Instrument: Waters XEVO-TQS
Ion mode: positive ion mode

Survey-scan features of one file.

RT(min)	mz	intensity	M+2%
0.10	148.504	3.0e6	-
0.10	84.307	2.1e6	-
0.10	122.646	1.9e6	-
0.10	108.501	1.4e6	-
0.12	136.087	2.3e6	-
0.13	218.974	3.0e6	-
0.15	85.011	2.2e6	-
0.15	134.615	2.0e6	-
0.15	197.148	1.9e6	-
0.15	280.098	1.9e6	-
0.15	122.774	1.9e6	-
0.15	177.754	1.5e6	-
0.17	117.397	2.3e6	-
0.17	176.858	2.3e6	-
0.17	81.811	2.2e6	-
0.17	71.826	1.8e6	-
0.18	120.086	2.0e6	-
0.18	123.094	1.9e6	-
0.18	120.022	1.8e6	-
0.18	135.575	1.8e6	-
0.18	97.428	1.6e6	-
0.20	152.664	2.4e6	-
0.20	67.537	2.3e6	-
0.20	135.127	2.0e6	-
0.20	152.792	1.9e6	-
0.20	133.207	1.9e6	-
0.22	99.284	2.8e6	-
0.22	178.010	2.7e6	-
0.22	107.797	2.2e6	-
0.22	72.082	1.9e6	-
0.22	176.794	1.9e6	-
0.22	177.626	1.8e6	-
0.22	196.572	1.7e6	-
0.22	72.018	1.5e6	-
0.23	111.381	3.0e6	-
0.23	80.850	2.8e6	-
0.23	279.522	2.2e6	-
0.23	60.945	2.1e6	-
0.25	155.416	2.4e6	-
0.25	124.374	1.9e6	-
0.25	158.041	1.9e6	-
0.25	218.782	1.7e6	-
0.27	132.887	2.5e6	-
0.27	119.638	2.2e6	-
0.28	218.590	2.0e6	-
0.28	132.503	1.8e6	-
0.30	117.397	2.8e6	-
0.30	123.030	2.6e6	-
0.30	279.970	2.6e6	-
0.30	135.959	1.9e6	-
0.32	97.492	2.4e6	-
0.33	122.710	2.1e6	-
0.33	133.015	2.1e6	-
0.33	119.766	1.9e6	-
0.33	195.932	1.8e6	-
0.33	135.639	1.6e6	-
0.33	93.011	1.4e6	-
0.35	137.751	2.5e6	-
0.35	81.683	2.2e6	-
0.35	136.151	1.9e6	-
0.35	56.465	1.6e6	-
0.37	118.549	3.1e6	-
0.37	111.829	2.9e6	-
0.37	120.150	2.3e6	-
0.37	132.823	2.2e6	-
0.38	134.871	2.9e6	-
0.38	148.632	2.8e6	-
0.38	149.272	2.7e6	-
0.38	153.176	2.6e6	-
0.38	84.947	2.6e6	-
0.38	123.158	2.3e6	-
0.38	177.050	2.2e6	-
0.38	178.010	2.1e6	-
0.38	137.495	2.0e6	-
0.38	81.747	2.0e6	-
0.38	122.774	1.9e6	-
0.38	60.369	1.9e6	-
0.40	108.565	2.6e6	-
0.40	195.996	2.5e6	-
0.40	120.086	2.3e6	-
0.40	152.984	1.7e6	-
0.42	117.269	2.5e6	-
0.42	177.946	2.4e6	-
0.42	218.910	2.4e6	-
0.42	138.263	2.3e6	-
0.42	155.352	1.6e6	-
0.43	82.195	2.6e6	-
0.43	177.178	2.5e6	-
0.43	83.603	2.2e6	-
0.43	177.882	1.9e6	-
0.43	70.738	1.9e6	-
0.43	279.714	1.9e6	-
0.43	125.910	1.8e6	-
0.45	180.442	2.6e6	-
0.45	123.222	2.3e6	-
0.45	84.243	2.3e6	-
0.45	119.830	2.0e6	-
0.45	126.038	1.8e6	-
0.45	177.818	1.6e6	-
0.47	196.060	2.9e6	-
0.47	109.589	2.6e6	-
0.47	137.815	2.6e6	-
0.47	82.131	2.4e6	-
0.47	112.277	2.1e6	-
0.47	67.793	2.0e6	-
0.47	148.440	1.7e6	-
0.47	195.740	1.7e6	-
0.48	152.600	2.2e6	-
0.48	195.868	2.1e6	-
0.48	176.666	2.0e6	-
0.48	165.081	1.8e6	-
0.48	152.664	1.7e6	-
0.48	82.451	1.6e6	-
0.50	111.765	3.2e6	-
0.50	99.284	2.8e6	-
0.50	81.234	2.4e6	-
0.50	87.763	1.9e6	-
0.52	135.191	2.4e6	-
0.52	279.586	2.0e6	-
0.52	280.162	1.8e6	-
0.52	108.117	1.7e6	-
0.53	119.958	2.5e6	-
0.53	71.890	1.9e6	-
0.53	57.489	1.7e6	-
0.55	132.823	2.6e6	-
0.55	158.169	2.5e6	-
0.55	58.321	2.2e6	-
0.55	195.932	2.0e6	-
0.55	196.508	1.9e6	-
0.55	122.262	1.6e6	-
0.55	109.525	1.4e6	-
0.57	153.240	2.3e6	-
0.57	153.048	2.3e6	-
0.57	57.233	1.6e6	-
0.57	117.397	1.6e6	-
0.58	83.731	3.1e6	-
0.58	116.629	2.7e6	-
0.58	85.011	1.6e6	-
0.60	71.698	3.5e6	-
0.60	80.978	3.1e6	-
0.60	80.530	2.2e6	-
0.60	84.691	1.7e6	-
0.60	218.782	1.5e6	-
0.62	152.920	3.2e6	-
0.62	279.906	3.1e6	-
0.62	140.311	2.8e6	-
0.62	81.875	2.1e6	-
0.62	132.567	2.1e6	-
0.62	108.053	1.9e6	-
0.62	219.166	1.7e6	-
0.64	121.622	3.1e6	-
0.64	109.589	2.8e6	-
0.64	197.084	2.2e6	-
0.64	117.333	1.7e6	-
0.64	280.098	1.7e6	-
0.64	69.330	1.3e6	-
0.64	120.918	1.2e6	-
0.65	157.913	3.1e6	-
0.65	124.438	2.0e6	-
0.65	134.999	2.0e6	-
0.65	177.690	1.7e6	-
0.65	176.858	1.4e6	-
0.67	67.985	2.7e6	-
0.67	135.127	2.1e6	-
0.67	196.700	1.7e6	-
0.69	152.856	2.7e6	-
0.69	139.351	2.5e6	-
0.69	108.501	2.1e6	-
0.69	195.804	2.0e6	-
0.69	135.831	2.0e6	-
0.69	58.449	1.6e6	-
0.69	197.212	1.6e6	-
0.70	68.049	2.6e6	-
0.70	196.636	2.5e6	-
0.70	114.005	2.2e6	-
0.70	176.730	2.2e6	-
0.70	119.766	2.2e6	-
0.70	82.067	1.9e6	-
0.70	124.374	1.9e6	-
0.70	111.573	1.8e6	-
0.70	122.774	1.6e6	-
0.72	96.532	3.2e6	-
0.72	84.883	2.1e6	-
0.72	176.794	2.0e6	-
0.72	152.792	1.7e6	-
0.74	83.667	2.9e6	-
0.74	280.034	2.6e6	-
0.74	279.842	2.6e6	-
0.74	119.318	2.2e6	-
0.74	84.755	2.2e6	-
0.74	123.094	2.2e6	-
0.74	178.138	1.9e6	-
0.75	108.117	2.5e6	-
0.75	118.549	2.2e6	-
0.75	123.478	2.0e6	-
0.75	157.977	1.7e6	-
0.75	88.147	1.6e6	-
0.75	95.380	1.4e6	-
0.77	123.222	2.7e6	-
0.77	153.048	2.4e6	-
0.77	67.857	2.4e6	-
0.77	177.178	1.3e6	-
0.79	218.974	3.0e6	-
0.79	57.105	2.6e6	-
0.79	135.959	2.0e6	-
0.79	85.139	1.6e6	-
0.80	80.594	2.6e6	-
0.80	219.038	2.3e6	-
0.80	84.691	2.2e6	-
0.80	111.509	1.8e6	-
0.80	152.600	1.7e6	-
0.82	196.956	2.9e6	-
0.82	149.144	2.9e6	-
0.82	197.020	2.7e6	-
0.82	120.790	2.1e6	-
0.82	218.717	1.7e6	-
0.84	137.815	3.2e6	-
0.84	180.506	2.9e6	-
0.84	81.875	2.3e6	-
0.84	122.966	2.0e6	-
0.84	178.202	1.8e6	-
0.85	96.596	3.5e6	-
0.85	118.613	2.8e6	-
0.85	122.134	2.7e6	-
0.85	152.984	2.5e6	-
0.85	80.658	2.1e6	-
0.85	125.974	2.0e6	-
0.85	81.683	1.8e6	-
0.85	177.242	1.8e6	-
0.85	138.263	1.7e6	-
0.87	165.081	2.9e6	-
0.87	116.629	2.8e6	-
0.87	67.729	2.8e6	-
0.87	121.750	2.7e6	-
0.87	176.922	2.5e6	-
0.87	176.986	1.7e6	-
0.89	195.996	2.2e6	-
0.89	132.695	2.2e6	-
0.89	158.105	1.8e6	-
0.89	164.633	1.6e6	-
0.89	134.103	1.4e6	-
0.90	97.492	2.6e6	-
0.90	119.254	2.5e6	-
0.90	124.438	2.5e6	-
0.90	196.828	2.4e6	-
0.90	109.525	2.3e6	-
0.90	178.010	1.9e6	-
0.90	109.397	1.9e6	-
0.90	219.230	1.8e6	-
0.90	121.110	1.5e6	-
0.92	157.593	3.3e6	-
0.92	111.637	3.0e6	-
0.92	138.199	2.7e6	-
0.92	107.989	2.3e6	-
0.92	85.203	2.1e6	-
0.92	157.721	1.9e6	-
0.92	126.166	1.9e6	-
0.92	196.572	1.8e6	-
0.92	122.582	1.7e6	-
0.92	125.654	1.5e6	-
0.92	177.882	1.5e6	-
0.94	153.112	2.8e6	-
0.94	137.623	2.1e6	-
0.94	85.971	2.1e6	-
0.94	152.728	2.1e6	-
0.94	218.782	1.8e6	-
0.94	83.347	1.6e6	-
0.95	138.135	2.3e6	-
0.95	123.094	1.9e6	-
0.95	137.495	1.9e6	-
0.95	120.150	1.5e6	-
0.95	158.041	1.5e6	-
0.97	83.859	3.1e6	-
0.97	57.169	2.7e6	-
0.97	137.943	2.5e6	-
0.97	112.277	2.4e6	-
0.97	122.902	1.7e6	-
0.97	71.890	1.7e6	-
0.97	279.522	1.6e6	-
0.97	72.146	1.6e6	-
0.97	119.318	1.6e6	-
0.97	70.866	1.5e6	-
0.99	111.381	3.4e6	-
0.99	219.102	2.5e6	-
0.99	82.003	2.0e6	-
0.99	197.212	2.0e6	-
0.99	71.058	1.9e6	-
0.99	96.468	1.8e6	-
0.99	87.955	1.6e6	-
1.00	137.687	3.2e6	-
1.00	109.333	2.9e6	-
1.00	119.894	2.5e6	-
1.00	138.007	2.4e6	-
1.00	177.242	2.3e6	-
1.00	82.195	1.8e6	-
1.00	132.567	1.8e6	-
1.02	113.365	1.9e6	-
1.02	157.657	1.6e6	-
1.02	86.163	1.5e6	-
1.04	196.764	2.3e6	-
1.04	142.871	1.9e6	-
1.04	67.601	1.7e6	-
1.05	108.565	3.1e6	-
1.05	67.793	2.3e6	-
1.05	96.276	2.2e6	-
1.05	55.504	2.2e6	-
1.05	121.622	2.2e6	-
1.05	279.842	2.1e6	-
1.05	218.910	1.9e6	-
1.05	179.418	1.8e6	-
1.07	84.243	2.8e6	-
1.07	279.970	2.3e6	-
1.09	83.731	3.8e6	-
1.09	155.288	3.4e6	-
1.09	82.515	3.4e6	-
1.09	95.572	3.0e6	-
1.09	82.131	2.5e6	-
1.09	82.451	2.5e6	-
1.09	197.084	2.4e6	-
1.09	125.910	2.2e6	-
1.09	58.321	2.1e6	-
1.09	69.330	1.5e6	-
1.10	80.786	3.2e6	-
1.10	112.085	3.1e6	-
1.10	68.049	2.7e6	-
1.10	197.020	2.6e6	-
1.10	116.565	2.4e6	-
1.10	177.178	2.4e6	-
1.10	137.879	2.3e6	-
1.10	81.939	2.3e6	-
1.10	177.114	2.2e6	-
1.10	72.018	2.1e6	-
1.10	71.826	1.8e6	-
1.10	81.619	1.8e6	-
1.10	135.895	1.7e6	-
1.12	132.759	3.3e6	-
1.12	111.573	2.2e6	-
1.12	121.558	2.0e6	-
1.12	119.830	1.9e6	-
1.12	280.162	1.8e6	-
1.14	97.300	3.3e6	-
1.14	155.352	3.0e6	-
1.14	279.778	2.8e6	-
1.14	132.823	2.0e6	-
1.15	280.226	2.5e6	-
1.15	124.374	2.2e6	-
1.15	67.537	2.0e6	-
1.15	119.638	2.0e6	-
1.15	181.275	1.9e6	-
1.15	138.263	1.8e6	-
1.15	82.067	1.7e6	-
1.15	157.977	1.6e6	-
1.15	196.572	1.4e6	-
1.17	138.071	2.6e6	-
1.17	197.148	2.5e6	-
1.17	177.690	2.2e6	-
1.17	279.522	2.1e6	-
1.17	120.214	2.0e6	-
1.17	61.073	2.0e6	-
1.17	180.442	1.9e6	-
1.19	121.686	2.6e6	-
1.19	67.921	2.2e6	-
1.19	135.959	1.5e6	-
1.19	71.186	1.4e6	-
1.20	132.567	2.8e6	-
1.20	112.021	2.8e6	-
1.20	108.117	2.4e6	-
1.20	108.501	2.1e6	-
1.20	157.849	2.1e6	-
1.20	218.846	2.0e6	-
1.20	135.767	1.6e6	-
1.22	176.922	2.3e6	-
1.22	279.458	2.2e6	-
1.22	119.894	2.2e6	-
1.22	120.150	2.1e6	-
1.22	195.868	2.1e6	-
1.22	153.048	2.0e6	-
1.22	196.828	1.9e6	-
1.22	123.094	1.5e6	-
1.22	135.127	1.4e6	-
1.24	94.484	3.3e6	-
1.24	118.549	2.6e6	-
1.25	72.082	2.3e6	-
1.25	107.989	2.3e6	-
1.25	67.601	2.3e6	-
1.25	122.902	2.1e6	-
1.25	132.823	1.8e6	-
1.25	165.017	1.4e6	-
1.25	82.003	1.3e6	-
1.27	97.492	2.6e6	-
1.27	111.701	2.5e6	-
1.27	279.906	2.4e6	-
1.27	196.700	2.3e6	-
1.27	157.913	2.2e6	-
1.27	133.975	1.9e6	-
1.29	176.858	3.3e6	-
1.29	70.290	3.1e6	-
1.29	158.041	2.5e6	-
1.29	197.020	2.4e6	-
1.29	84.883	2.0e6	-
